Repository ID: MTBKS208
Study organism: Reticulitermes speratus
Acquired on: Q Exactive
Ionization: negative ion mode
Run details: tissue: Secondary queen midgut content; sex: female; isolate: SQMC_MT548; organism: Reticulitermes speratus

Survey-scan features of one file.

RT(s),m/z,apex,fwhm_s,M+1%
2103,268.007,2.3e4,32,-
2103,901.585,1.8e4,17,-
2103,440.791,1.4e4,21,-
2103,253.918,1.3e4,73,-
2103,317.926,1.3e4,19,-
2103,315.049,1.3e4,41,-
2105,624.520,4.0e4,10,64
2105,770.568,3.8e4,19,-
2105,236.929,2.8e4,8,-
2105,327.955,2.5e4,40,-
2105,519.237,2.1e4,21,-
2105,230.986,2.0e4,40,-
2105,309.856,1.8e4,19,-
2105,377.937,1.6e4,81,-
2105,271.921,1.4e4,51,-
2105,385.056,1.3e4,26,-
2107,772.592,4.0e4,10,60
2107,594.509,3.7e4,8,-
2107,978.520,3.0e4,19,-
2107,280.983,2.9e4,69,-
2107,755.508,2.7e4,8,-
2107,296.997,2.4e4,40,-
2107,258.959,2.0e4,23,-
2107,409.867,1.8e4,19,-
2107,325.000,1.3e4,17,-
2109,772.549,4.0e4,15,-
2109,854.590,3.6e4,13,-
2109,521.213,2.1e4,15,-
2112,584.525,3.7e4,9,-
2112,462.878,2.6e4,19,-
2112,814.495,2.2e4,13,-
2112,774.480,2.0e4,13,-
2112,475.812,1.9e4,17,-
2112,316.947,1.8e4,19,-
2114,868.471,3.7e4,13,-
2114,517.832,1.8e4,15,-
2114,557.832,1.7e4,19,-
2114,459.839,1.5e4,17,-
2114,244.985,1.3e4,13,-
2116,400.908,1.7e4,11,-
2116,261.851,1.4e4,19,-
2118,789.611,3.7e4,23,32
2118,432.856,2.3e4,15,-
2118,857.533,1.5e4,15,-
2120,494.826,2.1e4,15,-
2120,524.848,2.0e4,15,-
2120,500.844,1.6e4,12,-
2120,391.887,1.4e4,17,-
2120,378.980,1.4e4,81,-
2120,273.893,1.3e4,17,-
2120,272.967,1.3e4,17,-
2122,364.869,2.3e4,19,-
2122,341.880,1.6e4,19,-
2122,264.883,1.5e4,15,-
2122,391.851,1.5e4,21,-
2122,562.813,1.4e4,8,-
2124,279.856,1.4e4,23,-
2129,469.137,3.1e4,26,-
2129,277.144,2.8e4,32,-
2129,469.780,2.8e4,44,-
2131,1001.451,3.9e4,13,-
2131,1024.445,3.1e4,15,-
2131,252.996,2.1e4,79,-
2133,307.855,3.3e4,17,-
2140,834.527,2.6e4,8,-
2141,356.830,2.1e4,89,-
2144,490.285,1.8e4,27,-
2144,424.817,1.6e4,31,-
2144,343.045,1.3e4,41,-
2146,886.577,3.6e4,17,-
2146,902.551,2.5e4,9,-
2146,917.572,2.1e4,9,-
2146,731.571,1.8e4,19,-
2146,295.043,1.3e4,54,-
2148,869.598,2.0e4,11,-
2148,448.831,2.0e4,56,-
2148,673.564,1.9e4,21,-
2148,363.875,1.6e4,17,-
2150,371.900,3.9e4,361,-
2150,798.525,3.7e4,13,54
2150,814.500,3.7e4,13,-
2150,885.573,1.9e4,9,-
2150,430.885,1.4e4,15,-
2153,230.986,1.5e4,49,-
2153,369.870,1.5e4,39,-
2153,286.874,1.4e4,85,-
2155,248.909,2.7e4,106,-
2155,488.827,1.8e4,166,-
2155,572.789,1.6e4,52,-
2155,508.873,1.6e4,60,-
2156,768.553,3.9e4,10,41
2156,712.528,2.6e4,8,-
2156,844.606,1.7e4,21,-
2159,524.848,2.4e4,77,-
2159,533.806,1.6e4,72,-
2159,440.791,1.3e4,63,-
2160,716.579,2.9e4,49,-
2160,358.921,2.1e4,91,-
2160,411.882,1.9e4,14,-
2160,446.904,1.6e4,39,-
